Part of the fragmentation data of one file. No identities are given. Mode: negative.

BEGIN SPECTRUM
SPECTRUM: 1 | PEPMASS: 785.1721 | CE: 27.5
121.0283 (999)
209.0448 (676)
401.0873 (101)
313.0711 (45)
122.0318 (30)
165.0181 (29)
210.0483 (28)
225.0552 (26)
191.0342 (25)
181.0649 (23)
357.0616 (18)
108.9006 (13)
402.0912 (10)
END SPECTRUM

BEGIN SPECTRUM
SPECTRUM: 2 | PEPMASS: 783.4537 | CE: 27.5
277.2172 (999)
209.1177 (773)
80.9639 (307)
227.1282 (103)
253.0929 (97)
278.2204 (87)
225.0067 (83)
94.9796 (71)
71.0125 (67)
235.0819 (57)
79.9560 (55)
210.1206 (49)
59.0125 (47)
164.9853 (46)
101.0231 (39)
83.0491 (29)
152.9854 (25)
134.9746 (24)
78.9846 (23)
85.0282 (23)
125.0234 (22)
87.0076 (21)
89.0233 (21)
163.1118 (20)
106.9798 (18)
148.9905 (17)
73.0281 (15)
113.0232 (15)
END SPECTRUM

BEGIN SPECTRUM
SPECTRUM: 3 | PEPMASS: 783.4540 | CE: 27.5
277.2171 (999)
209.1176 (715)
80.9639 (174)
278.2207 (110)
59.0125 (99)
253.0923 (98)
227.1285 (92)
235.0817 (68)
225.0068 (51)
71.0125 (43)
210.1212 (43)
94.9795 (41)
61.9871 (34)
101.0231 (31)
79.9561 (30)
164.9853 (30)
83.0490 (28)
287.1657 (27)
163.1121 (18)
85.0283 (17)
89.0231 (17)
152.9854 (17)
148.9902 (15)
78.9846 (14)
161.0448 (14)
73.0282 (13)
165.1275 (13)
739.3940 (12)
END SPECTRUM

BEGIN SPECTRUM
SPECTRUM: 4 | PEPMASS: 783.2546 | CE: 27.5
96.9588 (999)
783.2534 (80)
59.0125 (58)
87.0073 (41)
417.1543 (37)
79.9561 (35)
703.2941 (31)
541.2424 (29)
287.1509 (19)
181.0494 (18)
179.0706 (15)
385.0716 (13)
57.0330 (10)
71.0126 (10)
END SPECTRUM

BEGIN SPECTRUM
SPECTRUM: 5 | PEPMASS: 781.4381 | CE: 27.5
277.2172 (999)
225.1128 (561)
207.1021 (265)
721.4154 (177)
59.0125 (116)
99.0074 (82)
181.1227 (73)
243.1233 (70)
461.2047 (67)
278.2204 (66)
80.9639 (60)
97.0282 (59)
443.1916 (58)
71.0125 (38)
163.1117 (37)
235.0822 (37)
253.0919 (30)
101.0232 (28)
225.0072 (26)
125.0961 (25)
94.9797 (23)
226.1160 (22)
722.4214 (21)
78.9577 (19)
85.0283 (17)
164.9851 (17)
96.9585 (16)
113.0232 (13)
END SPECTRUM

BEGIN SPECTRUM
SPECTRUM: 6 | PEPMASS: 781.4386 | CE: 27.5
225.1127 (999)
277.2171 (890)
207.1020 (476)
461.2032 (420)
721.4163 (221)
80.9639 (199)
181.1227 (174)
59.0125 (173)
243.1235 (129)
99.0075 (114)
97.0284 (88)
163.1122 (88)
71.0126 (84)
278.2204 (63)
101.0233 (58)
443.1932 (48)
78.9580 (47)
225.0068 (46)
722.4197 (45)
164.9858 (40)
462.2076 (39)
226.1161 (37)
79.9561 (29)
94.9794 (26)
142.0262 (25)
253.0932 (25)
152.9946 (24)
113.0234 (23)
END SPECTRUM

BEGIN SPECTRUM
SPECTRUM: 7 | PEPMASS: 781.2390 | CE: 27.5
96.9589 (999)
619.1851 (219)
781.2385 (94)
79.9561 (38)
620.1891 (29)
133.0286 (23)
98.9547 (19)
59.0125 (17)
177.0184 (14)
175.0397 (12)
173.0961 (11)
213.0911 (11)
355.0494 (11)
71.0125 (10)
87.0075 (10)
356.0515 (10)
357.0526 (10)
END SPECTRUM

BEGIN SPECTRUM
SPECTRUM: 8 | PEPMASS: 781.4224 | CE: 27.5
59.0125 (999)
635.4008 (580)
617.3907 (289)
71.0125 (275)
695.4216 (233)
85.0282 (180)
113.0233 (172)
653.4124 (151)
101.0233 (149)
677.4138 (137)
125.0234 (109)
636.4051 (95)
96.9590 (94)
73.0282 (77)
473.3489 (74)
89.0231 (71)
83.0125 (61)
88.9867 (58)
95.0127 (58)
491.3606 (56)
143.0342 (53)
99.0076 (47)
618.3938 (47)
87.0074 (45)
97.0281 (40)
112.9866 (40)
696.4240 (37)
57.0331 (30)
END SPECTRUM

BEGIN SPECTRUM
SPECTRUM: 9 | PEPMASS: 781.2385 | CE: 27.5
96.9589 (999)
781.2366 (37)
357.0655 (34)
339.0544 (32)
79.9561 (25)
355.0490 (21)
173.0967 (18)
356.0522 (17)
619.1852 (17)
98.9547 (15)
103.0025 (15)
539.2294 (13)
701.2801 (12)
59.0125 (11)
END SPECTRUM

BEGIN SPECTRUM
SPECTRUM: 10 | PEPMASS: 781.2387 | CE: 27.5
96.9588 (999)
357.0648 (247)
103.0024 (105)
197.0965 (51)
277.1078 (46)
79.9560 (34)
98.9547 (27)
173.0963 (27)
781.2374 (26)
619.1844 (25)
59.0125 (24)
259.0967 (22)
358.0687 (14)
133.0286 (13)
END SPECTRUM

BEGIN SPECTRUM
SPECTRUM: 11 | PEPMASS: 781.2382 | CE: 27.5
96.9589 (999)
781.2373 (83)
285.0406 (74)
79.9561 (53)
619.1849 (43)
98.9547 (31)
286.0443 (13)
59.0125 (11)
133.0281 (10)
END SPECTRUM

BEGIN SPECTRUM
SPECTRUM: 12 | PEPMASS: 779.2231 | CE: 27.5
96.9589 (999)
779.2206 (55)
617.1697 (47)
259.0130 (39)
79.9561 (34)
519.2029 (18)
215.1072 (10)
END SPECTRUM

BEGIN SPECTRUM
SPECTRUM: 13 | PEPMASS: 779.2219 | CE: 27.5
355.0489 (999)
96.9588 (543)
173.0962 (353)
247.0972 (168)
245.0813 (107)
201.0914 (96)
356.0520 (74)
80.9638 (32)
189.0913 (26)
79.9560 (23)
779.2225 (22)
229.0865 (21)
174.0997 (18)
241.0018 (17)
503.1232 (12)
103.0024 (11)
161.0962 (11)
171.0809 (10)
248.1017 (10)
617.1652 (10)
END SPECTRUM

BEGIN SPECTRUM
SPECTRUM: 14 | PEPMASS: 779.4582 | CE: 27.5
223.1333 (999)
277.2169 (679)
59.0125 (174)
459.2223 (142)
205.1222 (89)
253.0928 (86)
195.1383 (85)
224.1361 (39)
278.2201 (38)
71.0123 (33)
101.0235 (29)
89.0232 (25)
167.1068 (24)
179.1425 (21)
441.2133 (19)
235.0818 (18)
78.9577 (17)
192.8488 (15)
306.8566 (15)
423.1236 (15)
574.8076 (15)
387.7442 (14)
80.9638 (13)
END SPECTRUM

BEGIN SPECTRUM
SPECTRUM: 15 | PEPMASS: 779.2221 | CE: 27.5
96.9588 (999)
355.0490 (60)
79.9560 (18)
END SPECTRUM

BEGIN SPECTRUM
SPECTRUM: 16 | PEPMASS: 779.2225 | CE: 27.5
96.9588 (999)
617.1689 (124)
779.2200 (68)
79.9560 (34)
618.1722 (21)
87.0073 (10)
END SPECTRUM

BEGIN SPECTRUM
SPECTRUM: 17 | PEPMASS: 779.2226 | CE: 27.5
96.9588 (999)
355.0490 (236)
213.0914 (205)
257.0814 (93)
779.2225 (43)
617.1694 (42)
241.1078 (31)
79.9560 (27)
185.0963 (25)
59.0125 (22)
173.0959 (22)
275.0926 (21)
356.0532 (19)
87.0076 (17)
214.0953 (17)
197.1175 (16)
175.0395 (15)
151.0390 (12)
71.0124 (11)
295.0822 (11)
431.1853 (10)
675.3199 (10)
END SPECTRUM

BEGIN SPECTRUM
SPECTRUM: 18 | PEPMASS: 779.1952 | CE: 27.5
175.0391 (999)
253.0714 (535)
193.0498 (445)
151.0391 (435)
165.0547 (356)
133.0284 (328)
223.0606 (317)
313.0927 (285)
107.0491 (201)
205.0500 (112)
106.0411 (106)
147.0441 (81)
123.0441 (60)
161.0599 (57)
119.0491 (49)
235.0606 (47)
176.0425 (37)
59.0123 (36)
108.0206 (35)
121.0282 (32)
131.0493 (32)
254.0748 (28)
295.0819 (28)
113.0232 (23)
93.0334 (20)
465.1387 (19)
58.0046 (18)
71.0126 (18)
END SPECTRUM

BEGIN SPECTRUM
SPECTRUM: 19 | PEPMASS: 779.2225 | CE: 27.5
96.9588 (999)
617.1693 (136)
779.2219 (119)
355.0491 (82)
285.0402 (58)
87.0073 (52)
173.0963 (49)
79.9560 (42)
431.1855 (39)
247.0973 (30)
618.1727 (22)
59.0124 (18)
343.2064 (18)
201.0907 (16)
387.1966 (15)
245.0820 (13)
175.0390 (11)
133.0282 (10)
151.0389 (10)
165.0545 (10)
END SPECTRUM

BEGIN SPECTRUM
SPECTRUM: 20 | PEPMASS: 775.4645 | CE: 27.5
96.9589 (999)
78.9578 (30)
79.9561 (28)
END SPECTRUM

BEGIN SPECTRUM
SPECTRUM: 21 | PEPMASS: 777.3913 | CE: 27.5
277.2170 (999)
235.0818 (340)
253.0925 (286)
367.1243 (257)
385.1349 (208)
71.0125 (169)
113.0232 (149)
59.0125 (148)
143.0339 (137)
101.0231 (117)
89.0231 (88)
499.1662 (74)
83.0126 (64)
85.0282 (62)
73.0282 (61)
278.2201 (61)
97.0282 (59)
513.3068 (52)
125.0233 (47)
133.0496 (42)
161.0447 (40)
517.1781 (36)
95.0128 (34)
645.3477 (31)
69.0332 (29)
131.0341 (27)
115.0390 (25)
119.0341 (24)
END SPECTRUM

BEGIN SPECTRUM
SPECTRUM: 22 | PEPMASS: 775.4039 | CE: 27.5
277.2170 (999)
225.1127 (433)
171.1016 (388)
695.4012 (225)
721.4169 (214)
207.1022 (192)
199.0964 (139)
253.0919 (99)
461.2020 (97)
443.1927 (86)
235.0811 (84)
71.0124 (59)
278.2202 (59)
59.0124 (54)
775.4005 (51)
696.4074 (41)
513.3052 (39)
163.1117 (37)
722.4180 (33)
417.1741 (32)
181.0862 (31)
80.9640 (30)
89.0228 (29)
226.1159 (29)
61.9868 (26)
85.0280 (20)
101.0232 (20)
583.9229 (19)
END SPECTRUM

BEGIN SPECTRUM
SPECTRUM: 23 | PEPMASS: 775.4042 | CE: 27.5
171.1017 (999)
277.2171 (913)
225.1126 (342)
721.4163 (214)
461.2027 (97)
407.1912 (96)
235.0815 (91)
443.1940 (83)
253.0919 (79)
207.1019 (67)
278.2199 (65)
513.3042 (51)
71.0124 (47)
775.4001 (46)
59.0125 (42)
172.1045 (41)
78.9579 (31)
101.0233 (27)
226.1163 (27)
722.4180 (25)
667.4148 (24)
89.0232 (20)
96.9590 (20)
407.9774 (18)
132.9274 (17)
163.1117 (17)
175.1963 (17)
495.1640 (17)
END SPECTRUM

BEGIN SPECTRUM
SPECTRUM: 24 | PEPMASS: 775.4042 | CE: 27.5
277.2172 (999)
171.1018 (631)
225.1125 (168)
721.4125 (126)
278.2206 (86)
235.0815 (78)
253.0922 (63)
71.0125 (55)
513.3045 (45)
59.0124 (42)
80.9639 (38)
407.1943 (35)
443.1902 (35)
172.1053 (31)
207.1025 (30)
78.9577 (28)
775.3976 (28)
667.4039 (24)
523.0630 (22)
85.0278 (20)
461.2004 (20)
722.4189 (19)
314.0900 (18)
END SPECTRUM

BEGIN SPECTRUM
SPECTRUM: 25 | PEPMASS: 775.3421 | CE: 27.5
96.9588 (999)
79.9560 (29)
78.9577 (24)
453.0912 (14)
715.3244 (14)
END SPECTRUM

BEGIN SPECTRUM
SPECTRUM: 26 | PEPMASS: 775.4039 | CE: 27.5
277.2170 (999)
225.1127 (412)
207.1017 (373)
721.4174 (359)
695.4009 (316)
775.3969 (223)
199.0970 (185)
253.0921 (124)
171.1016 (121)
435.1859 (102)
461.2006 (101)
59.0124 (98)
201.1122 (97)
722.4179 (95)
443.1920 (83)
278.2202 (64)
696.4017 (56)
235.0811 (54)
78.9578 (46)
71.0126 (43)
80.9640 (42)
163.1123 (41)
109.0645 (36)
181.0853 (32)
243.1224 (32)
462.2049 (32)
74.0855 (30)
112.9867 (30)
END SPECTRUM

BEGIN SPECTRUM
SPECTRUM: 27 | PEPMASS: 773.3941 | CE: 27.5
375.2022 (999)
397.1834 (307)
59.0125 (263)
277.1420 (195)
195.1383 (185)
71.0126 (155)
101.0232 (90)
223.1309 (87)
89.0231 (82)
113.0232 (77)
235.1309 (76)
376.2056 (70)
267.1214 (50)
85.0282 (43)
119.0339 (37)
279.1204 (32)
213.1484 (27)
398.1851 (26)
773.3922 (24)
309.1203 (19)
95.0127 (16)
289.1422 (15)
87.0075 (14)
237.1099 (14)
278.1457 (14)
96.9591 (13)
233.1151 (13)
72.9918 (12)
END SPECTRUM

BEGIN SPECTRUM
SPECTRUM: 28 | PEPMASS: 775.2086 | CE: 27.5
165.0184 (999)
139.0391 (756)
183.0291 (698)
137.0234 (347)
123.0440 (219)
175.0391 (164)
121.0283 (146)
133.0285 (141)
138.0314 (141)
285.0615 (140)
93.0333 (130)
225.0394 (129)
151.0391 (124)
309.0612 (89)
209.0446 (77)
255.0510 (74)
177.0183 (72)
625.2476 (70)
124.0155 (66)
109.0281 (64)
59.0124 (60)
223.0603 (58)
167.0337 (53)
95.0126 (50)
164.0108 (49)
165.0550 (49)
193.0497 (48)
345.0816 (48)
END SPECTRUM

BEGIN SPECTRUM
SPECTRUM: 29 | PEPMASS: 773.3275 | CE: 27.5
96.9589 (999)
78.9578 (38)
79.9561 (31)
713.3051 (16)
453.0915 (13)
END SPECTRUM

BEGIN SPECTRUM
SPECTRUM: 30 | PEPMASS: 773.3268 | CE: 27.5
96.9589 (999)
78.9577 (36)
79.9560 (29)
713.3078 (15)
453.0920 (14)
END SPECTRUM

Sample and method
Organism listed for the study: Taraxacum mongolicum
MS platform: Q Exactive
Dataset: Reference metabolome of Taraxacum mongolicum, several tissues, redundant spectra removed
